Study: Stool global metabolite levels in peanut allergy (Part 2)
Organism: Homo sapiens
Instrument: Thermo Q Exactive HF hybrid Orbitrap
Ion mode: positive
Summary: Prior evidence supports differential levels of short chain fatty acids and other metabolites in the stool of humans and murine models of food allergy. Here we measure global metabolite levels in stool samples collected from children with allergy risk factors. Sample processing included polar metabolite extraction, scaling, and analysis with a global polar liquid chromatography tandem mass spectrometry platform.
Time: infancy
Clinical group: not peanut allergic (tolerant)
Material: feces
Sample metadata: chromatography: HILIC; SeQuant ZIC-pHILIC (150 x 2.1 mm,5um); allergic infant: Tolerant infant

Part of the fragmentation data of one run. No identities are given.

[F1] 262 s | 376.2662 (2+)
strong (>30%): 83.0498 376.2646 593.4276
medium (5-30%): 55.0551 72.0816 84.0532 115.0760 116.1072 158.1175 592.4249
weak (<5%): 98.0969 159.1209 300.3195 591.4240

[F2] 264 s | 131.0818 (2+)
strong (>30%): 88.0764
medium (5-30%): 70.0660 131.0816

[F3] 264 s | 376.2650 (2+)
strong (>30%): 83.0498 376.2647 593.4271
medium (5-30%): 55.0552 72.0816 84.0532 98.0971 115.0756 116.1073 158.1177 592.4249
weak (<5%): 127.0756 159.1214 300.3191

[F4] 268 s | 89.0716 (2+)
strong (>30%): 72.0452
medium (5-30%): 89.0716

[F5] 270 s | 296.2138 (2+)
strong (>30%): 296.2146
medium (5-30%): 72.0816 116.0710 158.1177 434.3112
weak (<5%): 58.0661 67.0551 88.0767 98.0969 113.0602 180.0881 238.1729 416.3017 434.3761

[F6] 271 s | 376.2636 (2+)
strong (>30%): 83.0498 376.2644
medium (5-30%): 55.0551 72.0815 84.0531 98.0970 115.0757 116.1074 158.1174 159.1211 592.4254 593.4280
weak (<5%): 127.0758

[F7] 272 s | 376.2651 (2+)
strong (>30%): 83.0499 376.2647
medium (5-30%): 55.0551 72.0817 84.0532 115.0757 116.1073 158.1176 592.4254 593.4271
weak (<5%): 98.0966 127.0752 159.1213

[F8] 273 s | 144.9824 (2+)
strong (>30%): 62.9299 121.9664
medium (5-30%): 144.9820
weak (<5%): 103.9564

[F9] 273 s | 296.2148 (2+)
strong (>30%): 296.2147
medium (5-30%): 72.0814 98.0971 116.0710 158.1177 434.3114
weak (<5%): 58.0661 67.0552 87.0447 88.0763 113.0602 180.0884 238.1720 318.2285

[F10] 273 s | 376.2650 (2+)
strong (>30%): 83.0499 376.2648 593.4278
medium (5-30%): 55.0552 72.0815 84.0531 115.0758 116.1072 127.0752 158.1176 159.1211 592.4249
weak (<5%): 98.0971 591.4255

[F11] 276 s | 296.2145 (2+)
strong (>30%): 296.2145
medium (5-30%): 72.0816 116.0710 158.1177 434.3112
weak (<5%): 55.0551 58.0660 67.0550 88.0762 98.0969 113.0601 238.1737 318.2269 416.2998

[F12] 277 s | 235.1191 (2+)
strong (>30%): 86.0971 235.1193
medium (5-30%): 58.0660 110.0716
